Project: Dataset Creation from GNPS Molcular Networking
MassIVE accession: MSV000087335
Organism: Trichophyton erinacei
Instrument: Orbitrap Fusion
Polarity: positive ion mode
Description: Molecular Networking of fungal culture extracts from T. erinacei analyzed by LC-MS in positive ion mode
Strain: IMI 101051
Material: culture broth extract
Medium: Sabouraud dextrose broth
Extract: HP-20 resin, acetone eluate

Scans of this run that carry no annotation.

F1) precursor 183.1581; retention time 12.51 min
{"ms2": [
  {"peak_mz": 155.155, "intensity": 100},
  {"peak_mz": 138.135, "intensity": 89},
  {"peak_mz": 127.126, "intensity": 14},
  {"peak_mz": 156.149, "intensity": 7},
  {"peak_mz": 86.111, "intensity": 2}
]}

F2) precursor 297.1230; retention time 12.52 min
{"ms2": [
  {"peak_mz": 279.037, "intensity": 100},
  {"peak_mz": 186.150, "intensity": 53},
  {"peak_mz": 269.210, "intensity": 48},
  {"peak_mz": 184.103, "intensity": 47},
  {"peak_mz": 212.034, "intensity": 43},
  {"peak_mz": 225.052, "intensity": 27},
  {"peak_mz": 229.069, "intensity": 21},
  {"peak_mz": 279.999, "intensity": 21},
  {"peak_mz": 230.052, "intensity": 12},
  {"peak_mz": 241.061, "intensity": 11},
  {"peak_mz": 213.090, "intensity": 9},
  {"peak_mz": 251.976, "intensity": 8},
  {"peak_mz": 225.939, "intensity": 8},
  {"peak_mz": 183.063, "intensity": 6}
]}

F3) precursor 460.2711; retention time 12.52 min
{"ms2": [
  {"peak_mz": 443.241, "intensity": 100},
  {"peak_mz": 386.220, "intensity": 93},
  {"peak_mz": 375.224, "intensity": 34},
  {"peak_mz": 442.177, "intensity": 23},
  {"peak_mz": 444.186, "intensity": 23},
  {"peak_mz": 273.193, "intensity": 21},
  {"peak_mz": 387.108, "intensity": 15},
  {"peak_mz": 415.271, "intensity": 11},
  {"peak_mz": 274.143, "intensity": 10},
  {"peak_mz": 347.045, "intensity": 9},
  {"peak_mz": 296.232, "intensity": 6},
  {"peak_mz": 240.106, "intensity": 5},
  {"peak_mz": 188.022, "intensity": 5},
  {"peak_mz": 358.041, "intensity": 5}
]}

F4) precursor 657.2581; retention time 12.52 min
{"ms2": [
  {"peak_mz": 638.230, "intensity": 100},
  {"peak_mz": 639.291, "intensity": 57},
  {"peak_mz": 640.284, "intensity": 52},
  {"peak_mz": 629.130, "intensity": 37},
  {"peak_mz": 543.119, "intensity": 22},
  {"peak_mz": 628.237, "intensity": 21},
  {"peak_mz": 545.258, "intensity": 21},
  {"peak_mz": 620.299, "intensity": 18},
  {"peak_mz": 560.101, "intensity": 15},
  {"peak_mz": 591.318, "intensity": 15},
  {"peak_mz": 347.197, "intensity": 15},
  {"peak_mz": 622.292, "intensity": 14},
  {"peak_mz": 614.193, "intensity": 14},
  {"peak_mz": 600.347, "intensity": 12}
]}

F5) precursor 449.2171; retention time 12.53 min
{"ms2": [
  {"peak_mz": 318.139, "intensity": 100},
  {"peak_mz": 279.152, "intensity": 82},
  {"peak_mz": 171.090, "intensity": 20},
  {"peak_mz": 319.091, "intensity": 20},
  {"peak_mz": 336.143, "intensity": 18},
  {"peak_mz": 403.176, "intensity": 16},
  {"peak_mz": 431.222, "intensity": 15},
  {"peak_mz": 280.093, "intensity": 11},
  {"peak_mz": 290.148, "intensity": 10},
  {"peak_mz": 337.089, "intensity": 4},
  {"peak_mz": 404.213, "intensity": 3},
  {"peak_mz": 205.091, "intensity": 3},
  {"peak_mz": 291.174, "intensity": 3},
  {"peak_mz": 172.046, "intensity": 2}
]}

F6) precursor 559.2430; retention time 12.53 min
{"ms2": [
  {"peak_mz": 531.298, "intensity": 100},
  {"peak_mz": 541.198, "intensity": 37},
  {"peak_mz": 532.190, "intensity": 28},
  {"peak_mz": 446.169, "intensity": 24},
  {"peak_mz": 542.290, "intensity": 16},
  {"peak_mz": 431.279, "intensity": 13},
  {"peak_mz": 514.287, "intensity": 10},
  {"peak_mz": 530.408, "intensity": 6},
  {"peak_mz": 515.233, "intensity": 6},
  {"peak_mz": 412.262, "intensity": 5},
  {"peak_mz": 488.201, "intensity": 5},
  {"peak_mz": 532.932, "intensity": 4},
  {"peak_mz": 447.074, "intensity": 4},
  {"peak_mz": 474.129, "intensity": 4}
]}

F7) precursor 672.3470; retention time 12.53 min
{"ms2": [
  {"peak_mz": 654.343, "intensity": 100},
  {"peak_mz": 644.334, "intensity": 79},
  {"peak_mz": 655.355, "intensity": 35},
  {"peak_mz": 394.167, "intensity": 27},
  {"peak_mz": 636.226, "intensity": 26},
  {"peak_mz": 544.517, "intensity": 24},
  {"peak_mz": 559.264, "intensity": 21},
  {"peak_mz": 626.161, "intensity": 19},
  {"peak_mz": 555.313, "intensity": 14},
  {"peak_mz": 560.267, "intensity": 13},
  {"peak_mz": 558.302, "intensity": 13},
  {"peak_mz": 432.109, "intensity": 12},
  {"peak_mz": 649.267, "intensity": 11},
  {"peak_mz": 540.130, "intensity": 10}
]}

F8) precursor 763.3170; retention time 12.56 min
{"ms2": [
  {"peak_mz": 727.303, "intensity": 100},
  {"peak_mz": 697.296, "intensity": 38},
  {"peak_mz": 539.230, "intensity": 37},
  {"peak_mz": 728.325, "intensity": 21},
  {"peak_mz": 509.231, "intensity": 17},
  {"peak_mz": 575.263, "intensity": 14},
  {"peak_mz": 709.253, "intensity": 10},
  {"peak_mz": 540.272, "intensity": 9},
  {"peak_mz": 698.326, "intensity": 9},
  {"peak_mz": 510.205, "intensity": 6},
  {"peak_mz": 726.487, "intensity": 5},
  {"peak_mz": 557.288, "intensity": 4},
  {"peak_mz": 710.292, "intensity": 4},
  {"peak_mz": 745.271, "intensity": 3}
]}

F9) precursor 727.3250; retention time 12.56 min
{"ms2": [
  {"peak_mz": 539.256, "intensity": 100},
  {"peak_mz": 540.215, "intensity": 28},
  {"peak_mz": 709.331, "intensity": 24},
  {"peak_mz": 511.268, "intensity": 13},
  {"peak_mz": 710.277, "intensity": 13},
  {"peak_mz": 426.161, "intensity": 11},
  {"peak_mz": 521.217, "intensity": 8},
  {"peak_mz": 512.228, "intensity": 5},
  {"peak_mz": 427.136, "intensity": 5},
  {"peak_mz": 538.439, "intensity": 5},
  {"peak_mz": 493.258, "intensity": 3},
  {"peak_mz": 408.167, "intensity": 3},
  {"peak_mz": 541.081, "intensity": 3},
  {"peak_mz": 522.305, "intensity": 3}
]}

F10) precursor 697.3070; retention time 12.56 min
{"ms2": [
  {"peak_mz": 509.294, "intensity": 100},
  {"peak_mz": 510.291, "intensity": 20},
  {"peak_mz": 481.242, "intensity": 20},
  {"peak_mz": 396.171, "intensity": 16},
  {"peak_mz": 482.261, "intensity": 7},
  {"peak_mz": 397.129, "intensity": 5}
]}

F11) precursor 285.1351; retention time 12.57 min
{"ms2": [
  {"peak_mz": 239.117, "intensity": 100},
  {"peak_mz": 267.124, "intensity": 20},
  {"peak_mz": 257.195, "intensity": 18},
  {"peak_mz": 240.176, "intensity": 15},
  {"peak_mz": 190.199, "intensity": 7},
  {"peak_mz": 268.007, "intensity": 6},
  {"peak_mz": 211.049, "intensity": 5},
  {"peak_mz": 256.049, "intensity": 5},
  {"peak_mz": 255.057, "intensity": 5},
  {"peak_mz": 269.086, "intensity": 3},
  {"peak_mz": 266.161, "intensity": 3},
  {"peak_mz": 257.971, "intensity": 3},
  {"peak_mz": 226.098, "intensity": 2}
]}

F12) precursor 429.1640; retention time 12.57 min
{"ms2": [
  {"peak_mz": 414.165, "intensity": 100},
  {"peak_mz": 313.142, "intensity": 100},
  {"peak_mz": 411.184, "intensity": 78},
  {"peak_mz": 312.132, "intensity": 57},
  {"peak_mz": 386.126, "intensity": 38},
  {"peak_mz": 412.102, "intensity": 36},
  {"peak_mz": 341.034, "intensity": 33},
  {"peak_mz": 267.124, "intensity": 30},
  {"peak_mz": 401.198, "intensity": 27},
  {"peak_mz": 415.140, "intensity": 27},
  {"peak_mz": 410.194, "intensity": 23},
  {"peak_mz": 402.153, "intensity": 22},
  {"peak_mz": 383.126, "intensity": 18},
  {"peak_mz": 325.120, "intensity": 18}
]}

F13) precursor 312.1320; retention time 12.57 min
{"ms2": [
  {"peak_mz": 297.111, "intensity": 100},
  {"peak_mz": 298.140, "intensity": 71},
  {"peak_mz": 295.078, "intensity": 52},
  {"peak_mz": 294.074, "intensity": 29},
  {"peak_mz": 285.122, "intensity": 22},
  {"peak_mz": 284.103, "intensity": 21},
  {"peak_mz": 270.109, "intensity": 14},
  {"peak_mz": 268.071, "intensity": 13},
  {"peak_mz": 296.251, "intensity": 13},
  {"peak_mz": 242.182, "intensity": 10},
  {"peak_mz": 269.007, "intensity": 9},
  {"peak_mz": 240.029, "intensity": 5},
  {"peak_mz": 271.017, "intensity": 5},
  {"peak_mz": 267.036, "intensity": 4}
]}

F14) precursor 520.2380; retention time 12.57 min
{"ms2": [
  {"peak_mz": 348.103, "intensity": 100},
  {"peak_mz": 502.257, "intensity": 69},
  {"peak_mz": 503.104, "intensity": 45},
  {"peak_mz": 493.221, "intensity": 34},
  {"peak_mz": 349.080, "intensity": 32},
  {"peak_mz": 492.203, "intensity": 24},
  {"peak_mz": 504.165, "intensity": 12},
  {"peak_mz": 474.429, "intensity": 12},
  {"peak_mz": 423.161, "intensity": 12},
  {"peak_mz": 406.045, "intensity": 12},
  {"peak_mz": 378.067, "intensity": 12},
  {"peak_mz": 389.251, "intensity": 11},
  {"peak_mz": 408.096, "intensity": 10},
  {"peak_mz": 405.101, "intensity": 10}
]}

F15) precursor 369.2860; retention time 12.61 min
{"ms2": [
  {"peak_mz": 295.231, "intensity": 100},
  {"peak_mz": 267.263, "intensity": 26},
  {"peak_mz": 352.250, "intensity": 20},
  {"peak_mz": 296.153, "intensity": 18},
  {"peak_mz": 284.206, "intensity": 13},
  {"peak_mz": 239.123, "intensity": 9},
  {"peak_mz": 268.222, "intensity": 6},
  {"peak_mz": 256.173, "intensity": 5},
  {"peak_mz": 353.213, "intensity": 3},
  {"peak_mz": 294.368, "intensity": 2}
]}

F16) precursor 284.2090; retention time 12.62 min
{"ms2": [
  {"peak_mz": 239.137, "intensity": 100},
  {"peak_mz": 227.200, "intensity": 48},
  {"peak_mz": 199.137, "intensity": 46},
  {"peak_mz": 171.047, "intensity": 33},
  {"peak_mz": 86.105, "intensity": 30},
  {"peak_mz": 256.136, "intensity": 11},
  {"peak_mz": 239.972, "intensity": 9},
  {"peak_mz": 228.153, "intensity": 5},
  {"peak_mz": 200.069, "intensity": 3}
]}

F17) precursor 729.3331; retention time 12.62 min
{"ms2": [
  {"peak_mz": 711.342, "intensity": 100},
  {"peak_mz": 712.307, "intensity": 32},
  {"peak_mz": 701.342, "intensity": 20},
  {"peak_mz": 702.331, "intensity": 8},
  {"peak_mz": 616.282, "intensity": 4},
  {"peak_mz": 559.275, "intensity": 2},
  {"peak_mz": 601.220, "intensity": 2},
  {"peak_mz": 431.296, "intensity": 2},
  {"peak_mz": 514.264, "intensity": 2}
]}

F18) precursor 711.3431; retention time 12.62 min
{"ms2": [
  {"peak_mz": 693.330, "intensity": 100},
  {"peak_mz": 683.327, "intensity": 70},
  {"peak_mz": 553.288, "intensity": 70},
  {"peak_mz": 434.189, "intensity": 43},
  {"peak_mz": 694.291, "intensity": 39},
  {"peak_mz": 581.248, "intensity": 37},
  {"peak_mz": 640.297, "intensity": 29},
  {"peak_mz": 598.288, "intensity": 26},
  {"peak_mz": 600.309, "intensity": 17},
  {"peak_mz": 684.302, "intensity": 16},
  {"peak_mz": 406.216, "intensity": 14},
  {"peak_mz": 682.344, "intensity": 14},
  {"peak_mz": 554.229, "intensity": 13},
  {"peak_mz": 564.316, "intensity": 12}
]}

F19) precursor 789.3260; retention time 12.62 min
{"ms2": [
  {"peak_mz": 601.292, "intensity": 100},
  {"peak_mz": 602.291, "intensity": 29},
  {"peak_mz": 573.346, "intensity": 24},
  {"peak_mz": 574.391, "intensity": 16},
  {"peak_mz": 488.122, "intensity": 5},
  {"peak_mz": 431.187, "intensity": 5},
  {"peak_mz": 556.255, "intensity": 3},
  {"peak_mz": 714.211, "intensity": 3},
  {"peak_mz": 583.199, "intensity": 2},
  {"peak_mz": 460.124, "intensity": 2}
]}

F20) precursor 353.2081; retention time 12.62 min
{"ms2": [
  {"peak_mz": 268.082, "intensity": 100},
  {"peak_mz": 240.066, "intensity": 43},
  {"peak_mz": 335.245, "intensity": 14},
  {"peak_mz": 240.960, "intensity": 13},
  {"peak_mz": 336.118, "intensity": 9},
  {"peak_mz": 154.129, "intensity": 8},
  {"peak_mz": 269.174, "intensity": 6},
  {"peak_mz": 323.027, "intensity": 4},
  {"peak_mz": 324.036, "intensity": 2},
  {"peak_mz": 290.034, "intensity": 2},
  {"peak_mz": 211.968, "intensity": 2}
]}

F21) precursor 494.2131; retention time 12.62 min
{"ms2": [
  {"peak_mz": 476.210, "intensity": 100},
  {"peak_mz": 475.194, "intensity": 89},
  {"peak_mz": 381.280, "intensity": 52},
  {"peak_mz": 467.055, "intensity": 41},
  {"peak_mz": 363.137, "intensity": 39},
  {"peak_mz": 465.190, "intensity": 33},
  {"peak_mz": 477.093, "intensity": 28},
  {"peak_mz": 448.106, "intensity": 26},
  {"peak_mz": 449.089, "intensity": 24},
  {"peak_mz": 396.165, "intensity": 17},
  {"peak_mz": 447.264, "intensity": 16},
  {"peak_mz": 313.120, "intensity": 16},
  {"peak_mz": 466.205, "intensity": 15},
  {"peak_mz": 479.859, "intensity": 15}
]}

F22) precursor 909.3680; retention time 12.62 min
{"ms2": [
  {"peak_mz": 891.360, "intensity": 100},
  {"peak_mz": 890.253, "intensity": 76},
  {"peak_mz": 892.379, "intensity": 48},
  {"peak_mz": 621.220, "intensity": 46},
  {"peak_mz": 736.259, "intensity": 43},
  {"peak_mz": 436.061, "intensity": 37},
  {"peak_mz": 864.218, "intensity": 28},
  {"peak_mz": 507.220, "intensity": 27},
  {"peak_mz": 620.353, "intensity": 26},
  {"peak_mz": 794.311, "intensity": 25},
  {"peak_mz": 735.159, "intensity": 24},
  {"peak_mz": 872.438, "intensity": 22},
  {"peak_mz": 881.417, "intensity": 22},
  {"peak_mz": 873.259, "intensity": 21}
]}

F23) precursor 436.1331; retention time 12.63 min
{"ms2": [
  {"peak_mz": 408.156, "intensity": 100},
  {"peak_mz": 289.116, "intensity": 13},
  {"peak_mz": 235.164, "intensity": 11},
  {"peak_mz": 409.085, "intensity": 6},
  {"peak_mz": 407.063, "intensity": 6}
]}

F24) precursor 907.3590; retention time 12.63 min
{"ms2": [
  {"peak_mz": 889.311, "intensity": 100},
  {"peak_mz": 853.828, "intensity": 34},
  {"peak_mz": 781.297, "intensity": 28},
  {"peak_mz": 878.281, "intensity": 27},
  {"peak_mz": 832.362, "intensity": 27},
  {"peak_mz": 790.435, "intensity": 23},
  {"peak_mz": 743.543, "intensity": 22},
  {"peak_mz": 852.369, "intensity": 21},
  {"peak_mz": 890.107, "intensity": 19},
  {"peak_mz": 703.662, "intensity": 19},
  {"peak_mz": 782.756, "intensity": 18},
  {"peak_mz": 813.350, "intensity": 18},
  {"peak_mz": 675.251, "intensity": 18},
  {"peak_mz": 817.403, "intensity": 17}
]}

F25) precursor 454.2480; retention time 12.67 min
{"ms2": [
  {"peak_mz": 426.291, "intensity": 100},
  {"peak_mz": 341.219, "intensity": 21},
  {"peak_mz": 427.261, "intensity": 12},
  {"peak_mz": 436.269, "intensity": 10},
  {"peak_mz": 409.230, "intensity": 6},
  {"peak_mz": 313.139, "intensity": 3},
  {"peak_mz": 342.077, "intensity": 3}
]}

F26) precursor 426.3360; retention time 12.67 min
{"ms2": [
  {"peak_mz": 409.293, "intensity": 100},
  {"peak_mz": 352.250, "intensity": 69},
  {"peak_mz": 341.169, "intensity": 40},
  {"peak_mz": 239.176, "intensity": 23},
  {"peak_mz": 408.401, "intensity": 14},
  {"peak_mz": 313.241, "intensity": 14},
  {"peak_mz": 410.321, "intensity": 14},
  {"peak_mz": 353.164, "intensity": 12},
  {"peak_mz": 211.228, "intensity": 9},
  {"peak_mz": 381.294, "intensity": 7},
  {"peak_mz": 188.100, "intensity": 7},
  {"peak_mz": 342.137, "intensity": 5},
  {"peak_mz": 296.200, "intensity": 3},
  {"peak_mz": 171.170, "intensity": 3}
]}

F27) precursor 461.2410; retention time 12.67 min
{"ms2": [
  {"peak_mz": 348.182, "intensity": 100},
  {"peak_mz": 433.242, "intensity": 90},
  {"peak_mz": 443.253, "intensity": 53},
  {"peak_mz": 349.124, "intensity": 11},
  {"peak_mz": 330.206, "intensity": 10},
  {"peak_mz": 434.241, "intensity": 10},
  {"peak_mz": 444.233, "intensity": 6},
  {"peak_mz": 416.224, "intensity": 6},
  {"peak_mz": 415.250, "intensity": 5},
  {"peak_mz": 201.155, "intensity": 3},
  {"peak_mz": 261.082, "intensity": 3},
  {"peak_mz": 376.178, "intensity": 2}
]}

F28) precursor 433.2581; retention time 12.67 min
{"ms2": [
  {"peak_mz": 348.160, "intensity": 100},
  {"peak_mz": 416.225, "intensity": 75},
  {"peak_mz": 269.166, "intensity": 70},
  {"peak_mz": 398.232, "intensity": 49},
  {"peak_mz": 415.282, "intensity": 29},
  {"peak_mz": 303.024, "intensity": 29},
  {"peak_mz": 330.141, "intensity": 28},
  {"peak_mz": 320.092, "intensity": 24},
  {"peak_mz": 417.177, "intensity": 23},
  {"peak_mz": 241.283, "intensity": 22},
  {"peak_mz": 270.086, "intensity": 20},
  {"peak_mz": 329.175, "intensity": 16},
  {"peak_mz": 399.210, "intensity": 16},
  {"peak_mz": 314.113, "intensity": 11}
]}

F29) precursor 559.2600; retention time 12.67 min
{"ms2": [
  {"peak_mz": 541.238, "intensity": 100},
  {"peak_mz": 531.200, "intensity": 28},
  {"peak_mz": 443.234, "intensity": 26},
  {"peak_mz": 530.067, "intensity": 21},
  {"peak_mz": 540.143, "intensity": 21},
  {"peak_mz": 514.224, "intensity": 20},
  {"peak_mz": 523.220, "intensity": 19},
  {"peak_mz": 513.391, "intensity": 18},
  {"peak_mz": 473.221, "intensity": 14},
  {"peak_mz": 542.152, "intensity": 13},
  {"peak_mz": 516.145, "intensity": 12},
  {"peak_mz": 550.622, "intensity": 11},
  {"peak_mz": 444.141, "intensity": 9},
  {"peak_mz": 512.152, "intensity": 9}
]}

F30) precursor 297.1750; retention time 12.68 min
{"ms2": [
  {"peak_mz": 269.159, "intensity": 100},
  {"peak_mz": 186.119, "intensity": 80},
  {"peak_mz": 184.088, "intensity": 36},
  {"peak_mz": 229.185, "intensity": 21},
  {"peak_mz": 279.282, "intensity": 14},
  {"peak_mz": 241.053, "intensity": 12},
  {"peak_mz": 269.952, "intensity": 11},
  {"peak_mz": 213.128, "intensity": 10},
  {"peak_mz": 280.136, "intensity": 9},
  {"peak_mz": 251.123, "intensity": 8},
  {"peak_mz": 252.181, "intensity": 8},
  {"peak_mz": 200.085, "intensity": 7},
  {"peak_mz": 129.970, "intensity": 6},
  {"peak_mz": 198.030, "intensity": 5}
]}
